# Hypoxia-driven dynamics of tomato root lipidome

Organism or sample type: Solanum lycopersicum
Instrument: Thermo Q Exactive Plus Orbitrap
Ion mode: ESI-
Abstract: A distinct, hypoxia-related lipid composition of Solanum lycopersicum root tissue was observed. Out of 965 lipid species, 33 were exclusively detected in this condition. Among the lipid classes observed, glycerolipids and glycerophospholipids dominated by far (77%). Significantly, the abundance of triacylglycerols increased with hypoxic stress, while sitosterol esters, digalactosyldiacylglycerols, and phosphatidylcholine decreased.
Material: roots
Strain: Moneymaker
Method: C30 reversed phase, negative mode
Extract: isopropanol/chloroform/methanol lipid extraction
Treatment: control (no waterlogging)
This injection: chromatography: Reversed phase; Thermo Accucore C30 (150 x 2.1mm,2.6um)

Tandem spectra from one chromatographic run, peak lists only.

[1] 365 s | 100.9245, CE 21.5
(57.8906 | 16)
(100.9245 | 999)

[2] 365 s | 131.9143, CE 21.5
(71.1736 | 46)
(99.9242 | 143)
(100.9321 | 53)
(115.9193 | 999)

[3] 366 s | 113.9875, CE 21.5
(68.9942 | 999)
(69.9975 | 980)
(97.9300 | 163)
(113.9876 | 164)

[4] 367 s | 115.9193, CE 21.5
(70.4148 | 25)
(99.9243 | 100)
(115.9193 | 999)

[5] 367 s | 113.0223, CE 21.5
(68.9942 | 999)

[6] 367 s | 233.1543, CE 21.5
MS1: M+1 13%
(50.2904 | 18)
(51.5275 | 15)
(54.8643 | 19)
(63.0962 | 17)
(66.6126 | 19)
(69.3057 | 119)
(69.3100 | 199)
(70.7758 | 14)
(74.6323 | 16)
(89.4484 | 15)
(97.2677 | 26)
(124.4653 | 16)
(148.8028 | 16)
(233.1542 | 999)

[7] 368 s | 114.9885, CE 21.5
(68.9943 | 219)
(71.0292 | 101)
(97.9299 | 65)
(99.9243 | 999)

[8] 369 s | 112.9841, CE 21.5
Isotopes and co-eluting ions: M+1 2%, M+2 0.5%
(68.9942 | 999)
(112.9842 | 105)

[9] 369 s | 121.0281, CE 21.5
(72.9100 | 41)
(90.0039 | 40)
(121.0282 | 999)

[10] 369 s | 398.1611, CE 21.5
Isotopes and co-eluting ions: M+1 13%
(97.9299 | 682)
(98.9378 | 280)
(142.9277 | 569)
(281.2620 | 216)
(322.8208 | 209)
(353.1635 | 999)

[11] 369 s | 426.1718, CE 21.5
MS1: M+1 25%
(56.9062 | 81)
(95.9430 | 65)
(97.9501 | 69)
(99.9243 | 387)
(100.9322 | 130)
(115.9194 | 249)
(133.1763 | 82)
(144.9222 | 395)
(226.7615 | 77)
(339.3304 | 74)
(381.1747 | 999)
(412.4106 | 80)

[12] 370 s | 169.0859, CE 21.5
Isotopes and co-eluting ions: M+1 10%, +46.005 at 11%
(71.0488 | 114)
(110.9744 | 94)
(125.0957 | 999)
(169.0859 | 430)

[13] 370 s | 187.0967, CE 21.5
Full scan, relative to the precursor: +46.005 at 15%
(68.9663 | 999)
(97.9296 | 55)
(98.9377 | 75)
(99.9241 | 127)
(113.9249 | 154)
(115.9194 | 42)
(125.0957 | 426)
(143.8977 | 59)
(158.8916 | 68)
(159.8927 | 89)
(187.0969 | 935)

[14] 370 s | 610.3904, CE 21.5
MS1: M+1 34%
(60.4108 | 46)
(71.1761 | 194)
(71.1800 | 136)
(82.8534 | 48)
(342.7119 | 52)
(355.1581 | 999)
(504.4909 | 49)

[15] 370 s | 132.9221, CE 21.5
(100.9321 | 56)
(115.9193 | 999)
(132.9221 | 204)

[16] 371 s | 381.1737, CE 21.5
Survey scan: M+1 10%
(54.0839 | 13)
(104.0527 | 12)
(116.9271 | 69)
(155.0537 | 15)
(327.9001 | 16)
(381.1740 | 999)

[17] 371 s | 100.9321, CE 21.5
(78.8843 | 6)
(100.9321 | 999)

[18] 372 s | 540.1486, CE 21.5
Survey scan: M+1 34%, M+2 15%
(99.9243 | 999)
(121.0516 | 161)
(158.9745 | 228)
(199.8504 | 820)
(200.8582 | 949)
(381.1723 | 608)
(388.0098 | 187)
(482.1681 | 176)

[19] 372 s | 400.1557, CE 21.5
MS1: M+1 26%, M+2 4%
(99.9243 | 577)
(100.9321 | 178)
(115.9193 | 309)
(144.9222 | 398)
(355.1580 | 999)

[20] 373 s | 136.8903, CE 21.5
(93.0330 | 111)
(93.0440 | 70)
(136.8904 | 999)

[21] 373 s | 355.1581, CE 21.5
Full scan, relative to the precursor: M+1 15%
(94.0498 | 7)
(110.0379 | 7)
(114.8871 | 7)
(115.9186 | 12)
(116.9270 | 68)
(311.1684 | 9)
(328.7869 | 9)
(349.0765 | 9)
(355.1581 | 999)

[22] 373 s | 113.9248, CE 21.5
(68.9942 | 451)
(69.9975 | 380)
(97.9298 | 101)
(113.9248 | 999)

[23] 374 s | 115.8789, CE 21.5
(99.9243 | 999)
(115.8792 | 57)

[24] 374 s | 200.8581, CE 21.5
(58.0853 | 5)
(99.9242 | 77)
(156.8946 | 15)
(200.8585 | 999)

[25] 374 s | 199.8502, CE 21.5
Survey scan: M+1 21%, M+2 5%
(70.5121 | 59)
(97.2683 | 10)
(99.9240 | 45)
(199.8501 | 999)

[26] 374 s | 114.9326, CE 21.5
(68.9941 | 161)
(97.9298 | 96)
(99.9242 | 644)
(114.9326 | 999)

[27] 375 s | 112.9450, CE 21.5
(68.9942 | 999)
(69.1208 | 44)

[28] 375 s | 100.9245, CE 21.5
(99.9242 | 374)
(100.9245 | 443)
(100.9321 | 999)
(100.9645 | 7)
(101.0226 | 7)

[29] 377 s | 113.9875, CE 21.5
(68.9942 | 999)
(69.9975 | 907)
(97.9299 | 217)
(113.9875 | 225)

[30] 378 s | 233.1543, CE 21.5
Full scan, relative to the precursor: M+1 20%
(70.1690 | 78)
(70.1734 | 115)
(83.0491 | 25)
(118.9789 | 20)
(139.5674 | 19)
(144.7456 | 19)
(200.4818 | 18)
(208.6233 | 19)
(233.1542 | 999)

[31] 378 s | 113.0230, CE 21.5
(68.9942 | 999)

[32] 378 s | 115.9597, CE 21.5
(99.9243 | 999)
(115.9572 | 52)

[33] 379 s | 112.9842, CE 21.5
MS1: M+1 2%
(68.9942 | 999)
(112.9842 | 101)

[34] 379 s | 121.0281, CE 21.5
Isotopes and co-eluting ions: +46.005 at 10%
(92.0446 | 36)
(121.0281 | 999)

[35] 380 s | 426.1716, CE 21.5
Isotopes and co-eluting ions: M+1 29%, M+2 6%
(99.9243 | 621)
(100.9320 | 193)
(115.9193 | 333)
(116.9271 | 41)
(144.9223 | 409)
(381.1737 | 999)

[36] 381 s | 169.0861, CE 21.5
(68.9795 | 999)
(68.9838 | 897)
(125.0960 | 719)
(169.0859 | 238)

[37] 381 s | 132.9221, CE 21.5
(100.9320 | 73)
(115.9193 | 999)
(116.9195 | 46)
(132.9221 | 195)

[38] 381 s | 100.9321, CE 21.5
(50.0196 | 5)
(83.9297 | 9)
(100.9321 | 999)

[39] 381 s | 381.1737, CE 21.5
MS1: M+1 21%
(99.9252 | 8)
(115.9192 | 12)
(116.9271 | 69)
(255.8789 | 7)
(296.2662 | 6)
(328.0949 | 7)
(337.1837 | 15)
(338.8091 | 7)
(363.1644 | 9)
(369.1765 | 10)
(381.1737 | 999)

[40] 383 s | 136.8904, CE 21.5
(56.0603 | 40)
(93.0330 | 92)
(93.0440 | 45)
(136.8904 | 999)

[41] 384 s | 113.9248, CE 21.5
(68.9942 | 396)
(69.9976 | 356)
(97.9298 | 127)
(113.9248 | 999)

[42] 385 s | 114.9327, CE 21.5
(68.9943 | 198)
(68.9976 | 39)
(97.9299 | 79)
(99.9243 | 853)
(114.9327 | 999)

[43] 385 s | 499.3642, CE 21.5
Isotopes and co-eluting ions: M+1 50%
(70.9094 | 674)
(70.9133 | 119)
(125.0959 | 738)
(187.0965 | 391)
(210.1636 | 120)
(243.1220 | 602)
(255.2330 | 914)
(261.1344 | 523)
(353.0851 | 124)
(499.3626 | 999)

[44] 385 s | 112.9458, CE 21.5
(68.9942 | 999)

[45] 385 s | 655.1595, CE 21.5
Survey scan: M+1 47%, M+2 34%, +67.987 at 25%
(91.0207 | 999)
(165.0397 | 705)
(230.2069 | 148)
(239.0599 | 190)
(239.2575 | 142)
(242.0535 | 142)
(259.0001 | 156)
(459.8941 | 151)
(527.7685 | 175)

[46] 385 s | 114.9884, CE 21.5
(68.9942 | 185)
(97.9298 | 89)
(99.9243 | 999)

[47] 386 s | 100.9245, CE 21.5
(99.9243 | 375)
(100.8986 | 8)
(100.9245 | 444)
(100.9321 | 999)
(100.9626 | 8)

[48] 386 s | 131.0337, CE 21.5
(85.0647 | 88)
(87.0438 | 295)
(99.9241 | 687)
(113.9248 | 999)
(131.0332 | 141)

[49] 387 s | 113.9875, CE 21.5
(68.9942 | 999)
(69.9975 | 720)
(97.9300 | 204)
(113.9879 | 136)

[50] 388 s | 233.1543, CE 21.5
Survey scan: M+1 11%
(50.8874 | 22)
(53.1828 | 17)
(54.1590 | 19)
(71.1725 | 32)
(71.1770 | 60)
(83.0484 | 26)
(107.1627 | 19)
(112.5961 | 18)
(123.2210 | 17)
(132.4326 | 18)
(223.1753 | 19)
(233.1542 | 999)

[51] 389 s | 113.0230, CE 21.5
(68.9942 | 999)

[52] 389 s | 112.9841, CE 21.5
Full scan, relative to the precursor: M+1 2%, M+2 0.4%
(68.9942 | 999)
(112.9841 | 99)

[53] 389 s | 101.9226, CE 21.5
(99.9243 | 999)
(101.9225 | 390)

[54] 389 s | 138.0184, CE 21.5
(65.9535 | 72)
(119.9323 | 98)
(138.0184 | 999)

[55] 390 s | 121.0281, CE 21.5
(53.2024 | 36)
(54.4383 | 38)
(69.4046 | 38)
(69.5588 | 333)
(69.5630 | 275)
(84.4026 | 39)
(87.7191 | 38)
(97.2678 | 52)
(121.0280 | 999)

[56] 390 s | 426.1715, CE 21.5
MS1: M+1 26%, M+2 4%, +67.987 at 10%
(59.9184 | 40)
(81.8902 | 46)
(99.9242 | 678)
(100.9319 | 143)
(111.0354 | 42)
(115.9192 | 377)
(116.9276 | 45)
(144.9222 | 430)
(198.7778 | 40)
(381.1732 | 999)
(394.2129 | 47)

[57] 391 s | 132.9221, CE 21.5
(100.9321 | 59)
(115.9193 | 999)
(116.9194 | 43)
(132.9221 | 202)

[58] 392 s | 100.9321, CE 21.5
(73.9436 | 5)
(100.9321 | 999)

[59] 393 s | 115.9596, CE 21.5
(99.9242 | 999)
(115.9573 | 61)

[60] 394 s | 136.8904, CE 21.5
(70.0862 | 289)
(93.0329 | 35)
(93.0441 | 57)
(136.8904 | 999)
